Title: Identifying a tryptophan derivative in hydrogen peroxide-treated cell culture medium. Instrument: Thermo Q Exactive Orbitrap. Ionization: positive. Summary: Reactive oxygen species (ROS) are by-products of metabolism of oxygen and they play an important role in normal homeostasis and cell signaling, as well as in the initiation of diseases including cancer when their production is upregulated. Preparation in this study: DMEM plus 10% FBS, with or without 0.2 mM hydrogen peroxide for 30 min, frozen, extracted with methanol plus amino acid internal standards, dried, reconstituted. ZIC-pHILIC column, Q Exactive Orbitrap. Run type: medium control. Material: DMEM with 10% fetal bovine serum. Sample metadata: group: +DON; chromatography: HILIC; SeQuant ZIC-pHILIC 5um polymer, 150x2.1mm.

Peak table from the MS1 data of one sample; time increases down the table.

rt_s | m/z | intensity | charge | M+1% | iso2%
159 | 480.1557 | 9.0e4 | - | - | -
159 | 500.3936 | 8.9e4 | - | - | -
159 | 733.5906 | 8.8e4 | - | - | -
159 | 794.5663 | 8.2e4 | - | - | -
159 | 447.3451 | 7.9e4 | - | - | -
159 | 474.3778 | 7.1e4 | - | - | -
161 | 371.4448 | 2.4e5 | - | - | -
161 | 387.3091 | 1.8e5 | - | - | -
161 | 330.2087 | 1.7e5 | - | - | -
161 | 352.3563 | 1.5e5 | - | - | -
161 | 402.3354 | 1.3e5 | - | - | -
161 | 420.3308 | 1.1e5 | - | - | -
161 | 446.3462 | 9.5e4 | - | - | -
161 | 88.5623 | 9.2e4 | - | - | -
161 | 358.2400 | 8.9e4 | - | - | -
161 | 435.3936 | 7.9e4 | - | - | -
161 | 461.4089 | 6.9e4 | - | - | -
161 | 184.0731 | 6.4e4 | - | - | -
162 | 716.5570 | 2.7e5 | 1 | 56 | -
162 | 264.6714 | 2.4e5 | - | - | -
162 | 449.1475 | 2.2e5 | - | - | -
162 | 774.5997 | 2.1e5 | 1 | 71 | -
162 | 327.2707 | 1.8e5 | - | - | -
162 | 766.5946 | 1.7e5 | - | - | -
162 | 209.1531 | 1.6e5 | - | - | -
162 | 404.3357 | 1.5e5 | - | - | -
162 | 430.2419 | 1.5e5 | - | - | -
162 | 340.3559 | 1.4e5 | - | - | -
162 | 482.4039 | 1.4e5 | - | - | -
162 | 512.4149 | 1.3e5 | - | - | -
162 | 726.5428 | 1.3e5 | - | - | -
162 | 837.6173 | 1.3e5 | - | - | -
162 | 344.2241 | 1.3e5 | - | - | -
162 | 452.3927 | 1.3e5 | - | - | -
162 | 842.6245 | 1.2e5 | - | - | -
162 | 780.6318 | 1.2e5 | - | - | -
162 | 396.3096 | 1.1e5 | - | - | -
162 | 811.6651 | 1.0e5 | - | - | -
162 | 413.3362 | 9.2e4 | - | - | -
164 | 371.1862 | 2.8e5 | - | - | -
164 | 296.2939 | 2.6e5 | - | - | -
164 | 436.3982 | 2.5e5 | - | - | -
164 | 384.2522 | 2.4e5 | - | - | -
164 | 252.6715 | 2.2e5 | - | - | -
164 | 550.2318 | 2.2e5 | - | - | -
164 | 792.6097 | 2.2e5 | - | - | -
164 | 429.2889 | 2.0e5 | - | - | -
164 | 754.5368 | 2.0e5 | - | - | -
164 | 132.0807 | 1.6e5 | - | - | -
164 | 731.5399 | 1.6e5 | - | - | -
164 | 420.3097 | 1.4e5 | - | - | -
164 | 744.5539 | 1.4e5 | - | - | -
164 | 382.3093 | 1.4e5 | - | - | -
164 | 394.3512 | 1.4e5 | - | - | -
164 | 528.4093 | 1.4e5 | - | - | -
164 | 336.3099 | 1.4e5 | - | - | -
164 | 835.6024 | 1.3e5 | - | - | -
164 | 599.3891 | 1.3e5 | - | - | -
164 | 364.2834 | 1.1e5 | - | - | -
164 | 512.2177 | 1.0e5 | - | - | -
164 | 674.5030 | 9.4e4 | - | - | -
164 | 766.5356 | 8.5e4 | - | - | -
166 | 434.3828 | 3.4e5 | - | - | -
166 | 355.3672 | 3.1e5 | - | - | -
166 | 294.2782 | 2.9e5 | - | - | -
166 | 440.3569 | 1.9e5 | - | - | -
166 | 401.3400 | 1.8e5 | - | - | -
166 | 446.3153 | 1.7e5 | - | - | -
166 | 370.3305 | 1.3e5 | - | - | -
166 | 352.2624 | 1.2e5 | - | - | -
166 | 438.3776 | 1.2e5 | - | - | -
166 | 556.4407 | 1.1e5 | - | - | -
166 | 354.2418 | 1.1e5 | - | - | -
166 | 445.3203 | 9.6e4 | - | - | -
169 | 320.2574 | 3.9e5 | - | - | -
169 | 299.2572 | 3.7e5 | - | - | -
169 | 271.2259 | 3.7e5 | - | - | -
169 | 297.2416 | 3.7e5 | - | - | -
169 | 430.2841 | 3.6e5 | - | - | -
169 | 279.1583 | 3.6e5 | - | - | -
169 | 558.4198 | 3.4e5 | - | - | -
169 | 200.1172 | 2.6e5 | - | - | -
169 | 701.5574 | 2.6e5 | - | - | -
169 | 616.4616 | 2.6e5 | - | - | -
169 | 316.2836 | 2.5e5 | - | - | -
169 | 276.2160 | 2.4e5 | - | - | -
169 | 174.1697 | 2.3e5 | - | - | -
169 | 391.3405 | 2.1e5 | - | - | -
169 | 361.2265 | 1.9e5 | - | - | -
169 | 346.2728 | 1.9e5 | - | - | -
169 | 313.2363 | 1.9e5 | - | - | -
169 | 375.2419 | 1.8e5 | - | - | -
169 | 241.1791 | 1.7e5 | - | - | -
169 | 322.2731 | 1.6e5 | - | - | -
169 | 512.2418 | 1.6e5 | - | - | -
169 | 396.3308 | 1.6e5 | - | - | -
169 | 318.1901 | 1.6e5 | - | - | -
169 | 424.3621 | 1.6e5 | - | - | -
169 | 288.2524 | 1.5e5 | - | - | -
169 | 332.2785 | 1.5e5 | - | - | -
169 | 281.2466 | 1.4e5 | - | - | -
169 | 358.3092 | 1.4e5 | - | - | -
169 | 468.3883 | 1.3e5 | - | - | -
169 | 253.1379 | 1.3e5 | - | - | -
169 | 341.3151 | 1.2e5 | - | - | -
169 | 675.5415 | 1.2e5 | - | - | -
169 | 350.3254 | 1.2e5 | - | - | -
169 | 380.1153 | 1.2e5 | - | - | -
171 | 322.2003 | 4.2e5 | - | - | -
171 | 277.2154 | 4.1e5 | - | - | -
171 | 129.0546 | 3.9e5 | - | - | -
171 | 399.2269 | 3.4e5 | - | - | -
171 | 329.0042 | 3.3e5 | - | - | -
171 | 327.0070 | 3.3e5 | - | - | -
171 | 147.0650 | 3.2e5 | - | - | -
171 | 388.1949 | 3.0e5 | - | - | -
171 | 239.1271 | 3.0e5 | - | - | -
171 | 349.2264 | 2.9e5 | - | - | -
171 | 111.0443 | 2.6e5 | - | - | -
171 | 368.1524 | 2.5e5 | - | - | -
171 | 190.0495 | 2.2e5 | - | - | -
171 | 330.2630 | 2.1e5 | - | - | -
171 | 134.0964 | 2.0e5 | - | - | -
171 | 314.2680 | 2.0e5 | - | - | -
171 | 292.2627 | 1.8e5 | - | - | -
171 | 312.2311 | 1.8e5 | - | - | -
171 | 386.1952 | 1.8e5 | - | - | -
171 | 314.1952 | 1.7e5 | - | - | -
171 | 191.1425 | 1.7e5 | - | - | -
171 | 342.2991 | 1.7e5 | - | - | -
171 | 324.2889 | 1.7e5 | - | - | -
171 | 380.3359 | 1.7e5 | - | - | -
171 | 336.2309 | 1.7e5 | - | - | -
171 | 352.3049 | 1.7e5 | - | - | -
171 | 507.1833 | 1.6e5 | - | - | -
171 | 277.1273 | 1.5e5 | - | - | -
171 | 422.1772 | 1.4e5 | - | - | -
171 | 309.1687 | 1.4e5 | - | - | -
171 | 253.2153 | 1.4e5 | - | - | -
171 | 343.2944 | 1.3e5 | - | - | -
171 | 86.6187 | 1.3e5 | - | - | -
171 | 312.2524 | 1.3e5 | - | - | -
171 | 384.2429 | 1.3e5 | - | - | -
171 | 255.1219 | 1.3e5 | - | - | -
171 | 484.3832 | 1.3e5 | - | - | -
171 | 307.1531 | 1.3e5 | - | - | -
171 | 262.1429 | 1.2e5 | - | - | -
171 | 363.2421 | 1.1e5 | - | - | -
171 | 214.1585 | 1.1e5 | - | - | -
171 | 223.0631 | 9.9e4 | - | - | -
171 | 354.2628 | 9.4e4 | - | - | -
172 | 294.2055 | 4.0e5 | - | - | -
172 | 246.0974 | 4.0e5 | - | - | -
172 | 273.2238 | 3.8e5 | - | - | -
172 | 394.1460 | 3.6e5 | - | - | -
172 | 413.1752 | 3.3e5 | - | - | -
172 | 295.1894 | 3.3e5 | - | - | -
172 | 278.2470 | 3.1e5 | - | - | -
172 | 355.2156 | 3.1e5 | - | - | -
172 | 369.1687 | 2.9e5 | - | - | -
172 | 326.1954 | 2.8e5 | - | - | -
172 | 286.2732 | 2.8e5 | - | - | -
172 | 304.2625 | 2.6e5 | - | - | -
172 | 277.1790 | 2.5e5 | - | - | -
172 | 281.1011 | 2.4e5 | - | - | -
172 | 345.2315 | 2.4e5 | - | - | -
172 | 429.2056 | 2.3e5 | - | - | -
172 | 221.1166 | 2.2e5 | - | - | -
172 | 314.2469 | 2.1e5 | - | - | -
172 | 296.2576 | 2.1e5 | - | - | -
172 | 343.1979 | 2.1e5 | - | - | -
172 | 249.1114 | 1.8e5 | - | - | -
172 | 379.2369 | 1.7e5 | - | - | -
172 | 359.2108 | 1.6e5 | - | - | -
172 | 315.2519 | 1.6e5 | - | - | -
172 | 321.1689 | 1.6e5 | - | - | -
172 | 93.0703 | 1.5e5 | - | - | -
172 | 98.8876 | 1.5e5 | - | - | -
172 | 236.1124 | 1.5e5 | - | - | -
172 | 315.1946 | 1.4e5 | - | - | -
172 | 293.1131 | 1.3e5 | - | - | -
172 | 414.2009 | 1.2e5 | - | - | -
172 | 293.1739 | 1.1e5 | - | - | -
172 | 460.2678 | 1.0e5 | - | - | -
172 | 228.2316 | 1.0e5 | - | - | -
172 | 91.2465 | 9.9e4 | - | - | -
172 | 338.1947 | 9.7e4 | - | - | -
174 | 119.0493 | 3.9e5 | - | - | -
174 | 237.1114 | 2.8e5 | - | - | -
174 | 294.2420 | 2.4e5 | - | - | -
174 | 269.2103 | 2.1e5 | - | - | -
174 | 293.2102 | 1.7e5 | - | - | -
174 | 319.2258 | 1.4e5 | - | - | -
174 | 233.1927 | 1.4e5 | - | - | -
174 | 285.2052 | 1.4e5 | - | - | -
174 | 570.3535 | 1.3e5 | - | - | -
174 | 325.2000 | 1.2e5 | - | - | -
174 | 357.1685 | 1.2e5 | - | - | -
174 | 135.1167 | 9.3e4 | - | - | -
176 | 270.1844 | 3.4e5 | - | - | -
